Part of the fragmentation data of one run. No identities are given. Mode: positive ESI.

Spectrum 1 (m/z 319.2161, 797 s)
# m (10-30%)
245.2302 95.0852 109.1006 133.1006 217.1537 274.2192 123.1181 107.0862 145.0993 161.0937 185.1323 255.2116 203.1482 302.2242 147.1147 81.0696 135.1181 69.0687 135.0804 97.0654 199.1495 121.0999 177.1279 105.0732 91.0529 175.1088 189.1606 83.0840 149.0955 119.0830 157.0969 161.1262
# s (30-70%)
131.0879 147.0819 301.2133
# vs (70-100%)
273.2200

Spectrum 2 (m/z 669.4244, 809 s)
# w (0-10%)
289.2153 319.2229
# m (10-30%)
318.2150 335.2181
# vs (70-100%)
317.2111

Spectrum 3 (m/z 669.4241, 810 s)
# w (0-10%)
289.2153 299.2043
# m (10-30%)
318.2149 335.2220
# vs (70-100%)
317.2122

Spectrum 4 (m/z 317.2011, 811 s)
# m (10-30%)
107.0851 93.0702 159.1217 117.0710 135.1158 123.1166 151.1106 161.1315 109.1036 83.0852 121.1011 281.1911 177.0923 97.0997 203.1443
# s (30-70%)
243.2105 271.2041 81.0707 107.0490 131.0836 219.1371 147.0816 173.1306 147.1157 289.2166 163.0768 145.1015 191.1090 187.1495 105.0693 69.0701 201.1252 91.0557
# vs (70-100%)
95.0851 119.0858 133.1008

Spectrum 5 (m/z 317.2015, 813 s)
# m (10-30%)
109.1003 147.1170 201.1280 123.1200 93.0690 161.1298 69.0700 91.0532 191.1072 163.0801 244.2158 299.1985 177.0914 219.1357 187.1487 151.1093 205.1222 173.0987
# s (30-70%)
243.2123 271.2044 147.0808 95.0850 81.0699 289.2141 133.1002 173.1333 145.1004 105.0705 131.0865 159.1180 117.0681 107.0478 121.1004 107.0851 135.1149
# vs (70-100%)
119.0848

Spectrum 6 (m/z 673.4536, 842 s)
# m (10-30%)
320.2300 291.2339
# vs (70-100%)
319.2255

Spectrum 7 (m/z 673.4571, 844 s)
# w (0-10%)
292.2342 321.2359
# m (10-30%)
320.2293 291.2305
# vs (70-100%)
319.2273

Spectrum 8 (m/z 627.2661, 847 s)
# w (0-10%)
609.6696
# vs (70-100%)
627.2728

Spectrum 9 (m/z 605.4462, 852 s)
# w (0-10%)
191.1769 316.2393 209.1519 95.0857 305.2469 290.2234 145.0990 435.3195 255.2016 587.4515 133.1000 285.2391 551.4114 195.1389 317.2303 195.1759
# m (10-30%)
304.2334 289.2185
# s (30-70%)
315.2266
# vs (70-100%)
605.4496 303.2326

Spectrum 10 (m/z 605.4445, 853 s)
# w (0-10%)
301.2155 316.2372 133.1020 587.4385 305.2425 153.1246 209.1528 121.1006 435.3144 195.1344 588.4352 243.1718 171.1419 341.2438
# m (10-30%)
304.2349 289.2189
# s (30-70%)
315.2314
# vs (70-100%)
303.2316

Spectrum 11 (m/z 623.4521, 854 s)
# w (0-10%)
305.2278 606.5276 621.4404 95.0837 290.2381 255.2128 147.1177 145.1046 257.2082 603.4240 607.4819 153.1394 209.1526 604.4518 302.2147 93.0686 133.1425 594.4614 291.2259 569.4081 91.0517 131.0822 133.1037 333.2530 193.1271 121.1037 316.2399
# m (10-30%)
319.2275 289.2219 606.4558 301.2311 315.2375 320.2336
# s (30-70%)
605.4598 304.2319
# vs (70-100%)
303.2329

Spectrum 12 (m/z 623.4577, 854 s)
# w (0-10%)
273.2166 209.1452 145.1028 290.2175 603.4398 171.1375 435.3154 285.2190 316.2332 133.1031 320.2307 305.2439 607.4800 593.4678 195.1354 257.1874 421.3282
# m (10-30%)
605.4532 304.2346 315.2322 319.2222 606.4550 301.2163 623.4657
# s (30-70%)
289.2168
# vs (70-100%)
303.2309

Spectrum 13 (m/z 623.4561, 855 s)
# w (0-10%)
606.4675 333.2759 621.4418 302.2129 593.4578 317.2492 117.0650 290.2176 283.1953 603.4452 435.3434 316.2357 305.2488 587.4289 334.2484 273.2165 587.4891 159.1127
# m (10-30%)
319.2334 289.2162 304.2303 605.4640 301.2258 209.1537 315.2334
# vs (70-100%)
303.2311

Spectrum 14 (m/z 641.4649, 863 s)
# w (0-10%)
275.2365 133.0989 605.4600 606.4521 285.2218
# m (10-30%)
321.2418 304.2351
# vs (70-100%)
303.2314

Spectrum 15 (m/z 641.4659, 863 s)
# w (0-10%)
275.2332 605.4449 93.0686
# m (10-30%)
304.2348 321.2428
# vs (70-100%)
303.2309

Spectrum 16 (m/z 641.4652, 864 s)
# w (0-10%)
275.2398 93.0686 605.4432 322.2482 133.1002 606.4601
# m (10-30%)
304.2344 321.2440
# vs (70-100%)
303.2321

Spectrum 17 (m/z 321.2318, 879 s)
# w (0-10%)
159.1151 187.1449 304.2368 149.1310 91.0550 175.1532 189.1577 145.1019 163.1100 131.0873 134.1006 163.1435 181.1233 189.1247 229.1975 69.0719 292.2268 83.0858
# m (10-30%)
135.1169 147.1160 81.0702 109.1003 105.0698 207.1384 107.0841 161.1332 195.1383 93.0701 119.0877 173.1326 275.2382 177.1284 123.1155
# s (30-70%)
95.0857 303.2310
# vs (70-100%)
133.1013

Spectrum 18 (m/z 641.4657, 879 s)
# w (0-10%)
322.2477 291.2306
# m (10-30%)
321.2432 304.2357
# vs (70-100%)
303.2331

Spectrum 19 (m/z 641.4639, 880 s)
# w (0-10%)
133.1020 322.2480
# m (10-30%)
304.2336 321.2433
# vs (70-100%)
303.2320

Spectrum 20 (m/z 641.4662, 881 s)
# w (0-10%)
133.0986 322.2439
# m (10-30%)
321.2463 304.2332
# vs (70-100%)
303.2327

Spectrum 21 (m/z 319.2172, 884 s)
# w (0-10%)
93.0680 134.1046 151.1138 229.1970 275.2362 83.0839 163.1101 123.1144 149.1324 131.0822 189.1285 271.2048 195.1531 147.0773 171.1160 108.0882 209.1504
# m (10-30%)
303.2327 147.1164 207.1370 135.1174 159.1153 119.0863 121.1004 105.0678 107.0483 173.1375 161.1353 81.0694 177.1239 109.1014 157.1001 145.1014 107.0840
# s (30-70%)
95.0850
# vs (70-100%)
133.1012

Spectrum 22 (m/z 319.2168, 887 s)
# m (10-30%)
105.0702 227.1809 107.0505 121.1011 157.1021 173.1326 109.0995 302.2185 81.0705 273.2191 185.1345 255.2065 93.0711 273.1918 69.0688 147.0812 129.0708 83.0857 209.1506 199.1469 171.1148 163.1149 160.1215
# s (30-70%)
133.1008 109.0648 95.0860 119.0865 159.1170 107.0865 149.0957 147.1154 135.1161 91.0548
# vs (70-100%)
131.0847 301.2174 145.1013

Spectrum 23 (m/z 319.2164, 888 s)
# m (10-30%)
93.0703 185.1335 69.0691 273.2183 91.0552 147.0790 109.1019 135.1160 147.1160 302.2167 227.1781 255.2094 173.1312 171.1166 209.1541 283.2051 161.1302 273.1920 199.1500 117.0697 107.0511 146.1049
# s (30-70%)
159.1167 133.1013 95.0866 119.0855 107.0853 149.0955 121.1005 81.0701 105.0691 157.1008
# vs (70-100%)
145.1023 301.2149 131.0857 109.0648

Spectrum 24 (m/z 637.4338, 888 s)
# w (0-10%)
303.2274
# m (10-30%)
302.2188 320.2310
# vs (70-100%)
301.2154 319.2262

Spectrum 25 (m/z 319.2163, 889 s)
# m (10-30%)
93.0695 135.1167 91.0540 147.0798 157.1016 185.1332 109.1011 273.2179 143.0858 79.0539 173.1320 123.1160 302.2224 227.1780 199.1476 255.2100 171.1183 187.1467 209.1532 117.0699 283.2031 161.1320
# s (30-70%)
95.0861 159.1171 133.1024 107.0851 121.1018 105.0697 149.0969 119.0847 81.0697 147.1180
# vs (70-100%)
145.1013 301.2159 131.0861 109.0647

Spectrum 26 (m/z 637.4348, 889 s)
# m (10-30%)
302.2187 320.2310
# vs (70-100%)
301.2160 319.2265

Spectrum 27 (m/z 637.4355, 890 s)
# m (10-30%)
302.2203 320.2305
# vs (70-100%)
301.2163 319.2267

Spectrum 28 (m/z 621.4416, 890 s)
# w (0-10%)
134.1074 119.0871 319.2293 91.0560 153.1319 171.1417 147.1184 105.0692
# m (10-30%)
304.2333 301.2123
# s (30-70%)
303.2336
# vs (70-100%)
133.1013

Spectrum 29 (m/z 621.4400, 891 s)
# w (0-10%)
134.1070 319.2267 153.1247 171.1370 119.0874 147.1185
# m (10-30%)
301.2162 304.2366
# s (30-70%)
303.2323
# vs (70-100%)
133.1008

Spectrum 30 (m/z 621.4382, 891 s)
# w (0-10%)
153.1245 91.0543 171.1359 109.1018
# m (10-30%)
304.2336 301.2197 134.1048 319.2234
# s (30-70%)
303.2318
# vs (70-100%)
133.1011

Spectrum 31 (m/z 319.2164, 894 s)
# m (10-30%)
227.1777 93.0697 185.1326 135.1167 147.1168 199.1488 173.1334 157.1023 255.2120 109.1020 273.1907 69.0703 273.2169 91.0549 302.2186 117.0699 187.1475 161.0934 171.1184 147.0824 161.1323 79.0545 189.1264
# s (30-70%)
159.1170 133.1013 119.0852 95.0860 107.0856 121.1017 81.0697 105.0707 149.0974
# vs (70-100%)
301.2166 145.1008 131.0857 109.0649

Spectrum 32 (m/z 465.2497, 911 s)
# w (0-10%)
301.2124 91.0560 165.0514 283.2293 295.1223 295.1566
# m (10-30%)
147.0450 132.0880
# vs (70-100%)
131.0851

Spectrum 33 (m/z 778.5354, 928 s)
# w (0-10%)
398.2445 382.2786 381.3739 398.2926 364.2596
# m (10-30%)
304.2348 363.2554
# s (30-70%)
381.2639
# vs (70-100%)
303.2320

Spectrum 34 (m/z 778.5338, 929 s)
# w (0-10%)
382.2655 398.2987 364.2606 399.2860
# m (10-30%)
304.2377 363.2530
# s (30-70%)
381.2602
# vs (70-100%)
303.2314

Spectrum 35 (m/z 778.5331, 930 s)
# w (0-10%)
398.2577 364.2636
# m (10-30%)
304.2366 363.2527 382.2641
# s (30-70%)
381.2642
# vs (70-100%)
303.2319

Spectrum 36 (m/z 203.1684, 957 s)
# w (0-10%)
77.0468 175.1502 160.1273 145.0984 123.1170 92.0648 134.1082 148.1239 117.0753 174.1431 159.1134
# m (10-30%)
93.0700 109.1012 95.0849 79.0548 69.0695 67.0550 106.0748 161.1334 121.1002 131.0847 82.0737 120.0921
# s (30-70%)
119.0855 133.0996 81.0680 91.0565 107.0861
# vs (70-100%)
105.0699 147.1160

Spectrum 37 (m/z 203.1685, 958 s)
# w (0-10%)
106.0731 148.1202 134.1052 123.1145 131.0876 135.1155 145.1084 175.1436 159.1207 77.0370 132.0960 68.0560 92.0582 130.0756 162.1349 160.1215 80.0593 146.1048
# m (10-30%)
161.1318 67.0534 79.0542 93.0696 107.0843 121.1011 69.0702 117.0643 120.0908
# s (30-70%)
119.0845 147.1181 91.0537 133.1006 81.0698 95.0855 109.1016
# vs (70-100%)
105.0705

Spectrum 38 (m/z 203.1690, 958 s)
# w (0-10%)
69.0700 135.1179 117.0697 123.1170 159.1147 175.1513 119.1288 160.1249 83.0830 188.1663 173.1758 108.0864 110.1015 120.0872
# m (10-30%)
109.1009 67.0553 161.1362 79.0537 145.1022 121.1021 107.0858 77.0373 148.1194 106.0768 131.0941
# s (30-70%)
119.0848 147.1170 91.0540 95.0850 133.1028 93.0710 81.0702
# vs (70-100%)
105.0698

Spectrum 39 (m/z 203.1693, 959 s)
# w (0-10%)
123.1177 92.0574 160.1228 117.0692 148.1538 131.0858 120.0901 145.0989 134.1080 69.0693 159.1227
# m (10-30%)
81.0705 95.0843 109.1005 161.1289 93.0701 107.0852 121.1007 106.0709 67.0561 148.1187 79.0538
# s (30-70%)
119.0869 91.0550 147.1192 133.1006
# vs (70-100%)
105.0695

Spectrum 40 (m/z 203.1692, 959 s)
# w (0-10%)
79.0547 120.0897 106.0708 159.1146 131.0845 117.0677 77.0376
# m (10-30%)
95.0876 91.0556 81.0686 93.0687 161.1322 109.1035 107.0865 121.0998 67.0534
# s (30-70%)
147.1160 133.1010 119.0862
# vs (70-100%)
105.0691

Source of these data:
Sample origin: Eremophila lanceolata
Instrument: micrOTOF-Q II
Phylogenetic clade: h12
Material: leaf extract
Setting: eremean
Study: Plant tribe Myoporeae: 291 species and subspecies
